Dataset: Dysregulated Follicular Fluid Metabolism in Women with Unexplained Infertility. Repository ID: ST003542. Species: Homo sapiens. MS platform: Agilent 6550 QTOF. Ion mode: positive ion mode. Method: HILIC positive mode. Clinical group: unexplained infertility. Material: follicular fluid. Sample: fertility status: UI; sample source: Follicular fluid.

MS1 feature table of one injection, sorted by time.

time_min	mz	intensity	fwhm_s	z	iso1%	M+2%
17.26	265.0011	2.6e3	19	-	-	-
17.26	618.3248	2.5e3	16	-	-	-
17.26	223.9749	2.2e3	16	-	-	-
17.26	337.2114	2.2e3	20	-	-	-
17.33	334.1769	1.6e4	683	-	-	-
17.33	364.1871	1.4e4	711	-	-	-
17.33	471.0883	1.2e4	50	1	27	-
17.33	710.6238	1.0e4	19	1	45	-
17.33	321.0852	9.3e3	43	-	-	-
17.33	224.1286	8.5e3	647	-	-	-
17.33	234.0760	7.0e3	61	-	-	-
17.33	756.6280	6.9e3	19	1	55	-
17.33	705.5351	5.8e3	15	-	-	-
17.33	601.3497	4.9e3	53	-	-	-
17.33	419.2283	4.6e3	636	-	-	-
17.33	335.1728	4.5e3	545	-	-	-
17.33	475.2924	4.4e3	15	-	-	-
17.33	617.3238	3.3e3	27	-	-	-
17.33	250.0482	3.1e3	15	-	-	-
17.33	410.2147	2.9e3	15	-	-	-
17.33	470.0920	2.8e3	23	-	-	-
17.33	287.1035	2.3e3	251	-	-	-
17.38	361.0916	1.1e4	39	-	-	-
17.38	738.6533	1.0e4	19	1	52	-
17.38	332.1605	6.1e3	565	-	-	-
17.38	293.1500	5.9e3	676	-	-	-
17.38	467.4050	5.0e3	31	-	-	-
17.38	515.3163	4.8e3	43	-	-	-
17.38	419.0837	4.2e3	72	-	-	-
17.38	346.1748	3.5e3	143	-	-	-
17.38	360.0956	2.7e3	27	-	-	-
17.38	243.1119	2.3e3	60	-	-	-
17.46	778.6848	1.1e4	19	1	48	-
17.46	752.6687	8.0e3	15	-	-	-
17.46	764.6686	8.0e3	19	-	-	-
17.46	856.7173	4.9e3	16	-	-	-
17.46	323.1615	3.4e3	35	-	-	-
17.46	237.0220	2.8e3	37	-	-	-
17.46	229.0967	2.3e3	112	-	-	-
17.51	818.7158	1.7e4	16	1	59	-
17.51	754.6842	1.3e4	19	1	50	-
17.51	832.7310	1.1e4	15	1	69	-
17.51	870.7368	1.1e4	16	-	-	-
17.51	495.4364	6.4e3	27	-	-	-
17.51	521.4518	6.1e3	19	-	-	-
17.51	535.4672	5.5e3	15	-	-	-
17.51	509.4520	5.1e3	15	-	-	-
17.51	599.4981	4.4e3	15	-	-	-
17.51	690.6117	4.3e3	19	-	-	-
17.51	381.2950	4.2e3	41	-	-	-
17.51	268.1158	3.0e3	244	-	-	-
17.51	259.1091	2.3e3	280	-	-	-
17.58	523.4670	1.3e4	24	1	34	-
17.58	860.7613	1.1e4	19	1	61	-
17.58	549.4826	1.0e4	24	-	-	-
17.58	687.5417	9.9e3	15	-	-	-
17.58	537.4834	7.7e3	19	-	-	-
17.58	575.4978	7.7e3	19	-	-	-
17.58	601.5143	7.6e3	19	-	-	-
17.58	843.6820	6.3e3	15	-	-	-
17.58	924.7806	5.2e3	15	-	-	-
17.58	563.4982	4.2e3	16	-	-	-
17.58	367.3326	3.5e3	29	-	-	-
17.58	115.0521	2.6e3	205	-	-	-
17.58	244.1087	2.4e3	44	-	-	-
17.65	862.7772	1.7e4	16	1	66	-
17.65	577.5136	1.6e4	20	1	40	-
17.65	551.4981	1.6e4	19	1	38	-
17.65	313.2710	8.8e3	46	-	-	-
17.65	603.5287	8.6e3	20	1	43	-
17.65	579.5287	5.5e3	33	-	-	-
17.65	114.0906	5.2e3	381	-	-	-
17.65	926.7996	5.2e3	16	-	-	-
17.65	331.2814	4.4e3	38	-	-	-
17.65	565.5143	3.8e3	20	-	-	-
17.65	115.0195	2.5e3	297	-	-	-
17.65	105.0689	2.2e3	174	-	-	-
17.71	359.3125	1.8e4	61	1	22	-
17.71	864.7910	1.1e4	16	-	-	-
17.71	532.4033	7.5e3	39	-	-	-
17.71	866.8017	5.2e3	17	-	-	-
17.71	892.8163	3.6e3	17	-	-	-
17.71	642.6102	2.9e3	44	-	-	-
17.71	200.0720	2.5e3	200	-	-	-
17.85	200.0926	3.2e3	97	-	-	-
17.85	240.0880	1.9e3	223	-	-	-
17.85	312.3596	1.7e3	209	-	-	-
17.94	376.3390	6.5e3	74	1	26	-
17.94	713.0606	2.0e3	125	-	-	-
17.94	550.6235	1.9e3	184	-	-	-
17.94	104.9989	1.6e3	167	-	-	-
18.00	749.5116	1.8e3	222	-	-	-
18.00	711.0637	1.6e3	63	-	-	-
18.09	335.1807	2.5e3	223	-	-	-
18.09	715.0580	1.3e3	36	-	-	-
18.15	217.0883	3.0e3	211	-	-	-
18.15	523.5957	1.7e3	120	-	-	-
18.15	659.5059	1.6e3	80	-	-	-
18.15	154.1322	1.5e3	22	-	-	-
18.15	250.0784	1.4e3	71	-	-	-
18.15	323.1966	1.4e3	32	-	-	-
18.15	521.3313	1.3e3	36	-	-	-
18.15	219.0846	1.2e3	58	-	-	-
18.24	485.3544	1.7e3	107	-	-	-
18.24	696.4313	1.4e3	45	-	-	-
18.30	198.1221	1.4e3	18	-	-	-
18.30	637.9639	1.4e3	58	-	-	-
18.30	684.5628	1.3e3	40	-	-	-
18.30	226.1098	1.3e3	36	-	-	-
18.38	532.3817	6.5e3	239	-	-	-
18.38	527.4286	1.6e3	219	-	-	-
18.38	214.1183	1.5e3	45	-	-	-
18.38	682.4852	1.4e3	50	-	-	-
18.38	213.0769	1.4e3	49	-	-	-
18.38	337.2096	1.4e3	36	-	-	-
18.38	659.9791	1.3e3	36	-	-	-
18.45	200.2351	3.7e3	120	-	-	-
18.45	607.2599	2.1e3	223	-	-	-
18.45	219.1016	1.6e3	116	-	-	-
18.45	339.2856	1.3e3	35	-	-	-
18.53	251.1156	2.9e3	192	-	-	-
18.53	703.5034	1.8e3	81	-	-	-
18.53	135.0783	1.5e3	58	-	-	-
18.53	747.5280	1.4e3	94	-	-	-
18.60	340.3905	2.0e3	240	-	-	-
18.60	293.1148	1.8e3	223	-	-	-
18.60	415.3381	1.7e3	245	-	-	-
18.60	349.2122	1.4e3	130	-	-	-
18.60	388.1439	1.4e3	62	-	-	-
18.68	593.9386	1.5e3	58	-	-	-
18.75	376.2566	2.0e3	191	-	-	-
18.75	380.2152	1.5e3	45	-	-	-
18.83	366.2010	1.9e3	49	-	-	-
18.90	244.1142	1.7e3	138	-	-	-
18.90	145.0302	1.5e3	27	-	-	-
18.90	225.1685	1.4e3	57	-	-	-
18.90	184.0625	1.3e3	53	-	-	-
18.98	123.0906	1.8e3	223	-	-	-
18.98	101.0702	1.5e3	62	-	-	-
19.04	387.3078	2.1e3	297	-	-	-
19.04	349.1099	1.8e3	200	-	-	-
19.04	113.0698	1.4e3	84	-	-	-
19.04	728.5886	1.3e3	177	-	-	-
19.12	475.2671	1.9e3	231	-	-	-
19.12	198.1224	1.5e3	75	-	-	-
19.12	139.0230	1.4e3	58	-	-	-
19.19	113.1063	1.5e3	40	-	-	-
19.19	482.2593	1.3e3	31	-	-	-
19.27	382.1959	1.7e3	129	-	-	-
19.34	230.1037	7.2e3	213	-	-	-
19.34	659.4801	2.1e3	134	-	-	-
19.34	419.0840	1.7e3	49	-	-	-
19.42	202.1093	1.6e3	67	-	-	-
19.42	214.0914	1.3e3	66	-	-	-
19.42	557.4385	1.2e3	40	-	-	-
19.48	137.0071	2.1e3	44	-	-	-
19.57	336.0974	2.0e3	213	-	-	-
19.57	133.0747	1.7e3	49	-	-	-
19.57	307.1299	1.4e3	111	-	-	-
19.63	135.0888	2.0e3	265	-	-	-
19.63	327.1987	1.9e3	240	-	-	-
19.63	133.0807	1.7e3	116	-	-	-
19.63	316.2815	1.6e3	274	-	-	-
19.63	296.2065	1.1e3	44	-	-	-
19.71	158.1173	1.5e3	40	-	-	-
19.71	216.1322	1.2e3	67	-	-	-
19.78	725.5146	1.6e3	197	-	-	-
19.78	625.6217	1.3e3	53	-	-	-
19.78	321.3125	1.3e3	32	-	-	-
19.86	489.3565	1.8e3	283	-	-	-
19.86	213.0769	1.4e3	49	-	-	-
19.86	264.1040	1.3e3	45	-	-	-
19.93	495.2619	1.6e3	165	-	-	-
19.93	736.5353	1.6e3	228	-	-	-
20.02	813.6778	2.3e3	147	1	63	-
20.02	746.5535	1.7e3	209	-	-	-
20.08	733.9913	2.4e3	275	-	-	-
20.08	735.9867	2.1e3	282	-	-	-
20.08	427.3015	1.5e3	81	-	-	-
20.08	103.0200	1.5e3	27	-	-	-
20.08	323.1969	1.1e3	41	-	-	-
20.24	776.5664	1.9e3	261	-	-	-
20.24	226.2144	1.8e3	230	-	-	-
20.24	154.1321	1.8e3	147	-	-	-
20.24	597.5915	1.7e3	256	-	-	-
20.24	659.9777	1.5e3	90	-	-	-
20.24	198.1402	1.4e3	72	-	-	-
20.24	747.5293	1.3e3	50	-	-	-
20.32	303.3052	1.4e3	67	-	-	-
20.32	246.2043	1.4e3	50	-	-	-
20.39	352.3179	1.6e3	90	-	-	-
20.39	513.5020	1.3e3	81	-	-	-
20.47	434.7765	1.8e3	45	-	-	-
20.47	366.2011	1.7e3	36	-	-	-
20.47	228.2300	1.6e3	85	-	-	-
20.47	268.2614	1.3e3	44	-	-	-
20.47	625.6207	1.3e3	44	-	-	-
20.54	483.3692	1.6e3	155	-	-	-
20.54	652.6485	1.4e3	40	-	-	-
20.54	539.2819	1.2e3	45	-	-	-
